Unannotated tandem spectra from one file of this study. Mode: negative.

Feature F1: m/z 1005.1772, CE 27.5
mz_values = { 117.0344,178.9983,226.0273,254.0224,269.0456,297.0405,298.0431,312.0643,327.0875,328.0906,407.0444,408.0485,409.0439 };
intensity_values = { 6,2,9,4,12,100,5,17,94,5,96,5,3 };

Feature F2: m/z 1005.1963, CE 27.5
mz_values = { 111.0088,135.0454,139.0039,166.9987,299.0200,300.0237,301.0354,380.9924 };
intensity_values = { 7,2,8,4,5,2,100,44 };

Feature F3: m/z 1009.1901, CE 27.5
mz_values = { 110.0011,165.9908,200.0479,211.0400,227.0351,239.0348,255.0300,281.0459,283.0250,284.0328,285.0406,299.0562,429.0837,447.0936,489.1044 };
intensity_values = { 5,4,2,2,2,5,5,5,5,66,76,3,5,43,100 };

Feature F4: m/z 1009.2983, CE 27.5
mz_values = { 117.0348,121.0296,137.0245,145.0297,149.0245,163.0402,164.0482,165.0194,173.0245,179.0349,180.0428,189.0195,193.0142,195.0663,208.0377,217.0142,223.0612,225.0770,291.0665,319.0612,439.1035,1009.2974 };
intensity_values = { 2,2,4,4,8,5,5,19,10,2,9,5,5,8,8,3,16,6,8,100,42,2 };

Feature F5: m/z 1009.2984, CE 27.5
mz_values = { 145.0296,149.0244,164.0482,165.0193,173.0244,180.0430,189.0194,195.0661,208.0373,223.0610,247.0766,269.0456,291.0664,301.0506,319.0612,439.1035 };
intensity_values = { 3,3,2,7,13,4,14,3,3,4,7,4,25,7,48,100 };

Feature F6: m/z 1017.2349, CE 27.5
mz_values = { 136.9883,152.0122,161.0247,164.9830,180.0063,255.0301,269.0454,283.0250,298.0485,313.0719,393.0289 };
intensity_values = { 2,2,4,5,2,6,2,59,38,100,83 };

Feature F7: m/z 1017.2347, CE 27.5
mz_values = { 79.9575,110.0011,119.0504,137.9960,165.9908,212.0483,214.0276,284.0328,299.0561,379.0131,379.1741 };
intensity_values = { 5,11,3,7,15,3,2,69,99,100,2 };

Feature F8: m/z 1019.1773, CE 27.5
mz_values = { 139.0038,164.9828,255.0303,283.0251,297.0407,298.0485,299.0510,301.0358,313.0722,380.9930,475.1252,555.0820,556.0848 };
intensity_values = { 2,3,8,60,5,85,2,14,45,9,26,100,3 };

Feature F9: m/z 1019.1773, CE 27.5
mz_values = { 139.0038,164.9828,255.0303,283.0251,297.0407,298.0485,299.0510,301.0358,313.0722,380.9930,475.1252,555.0820,556.0848 };
intensity_values = { 2,3,8,60,5,85,2,14,45,9,26,100,3 };

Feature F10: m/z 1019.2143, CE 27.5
mz_values = { 79.9575,110.0011,111.0091,135.0455,137.9962,139.0038,153.0194,165.9908,300.0278,313.0355,315.0512,316.0543,395.0079,396.0112 };
intensity_values = { 2,8,3,3,4,5,4,11,46,3,82,3,100,4 };

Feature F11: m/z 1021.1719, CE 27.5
mz_values = { 117.0345,178.9986,226.0272,254.0224,269.0457,297.0405,298.0436,312.0642,327.0874,407.0444 };
intensity_values = { 4,3,9,5,12,100,2,15,83,96 };

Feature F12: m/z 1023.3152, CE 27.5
mz_values = { 71.0139,85.0296,95.0140,113.0247,132.0218,133.0297,135.0454,161.0246,461.1673,623.1985 };
intensity_values = { 4,4,2,9,2,32,11,89,4,100 };

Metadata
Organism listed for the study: Scutellaria barbata
Mass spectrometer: Q Exactive
Title: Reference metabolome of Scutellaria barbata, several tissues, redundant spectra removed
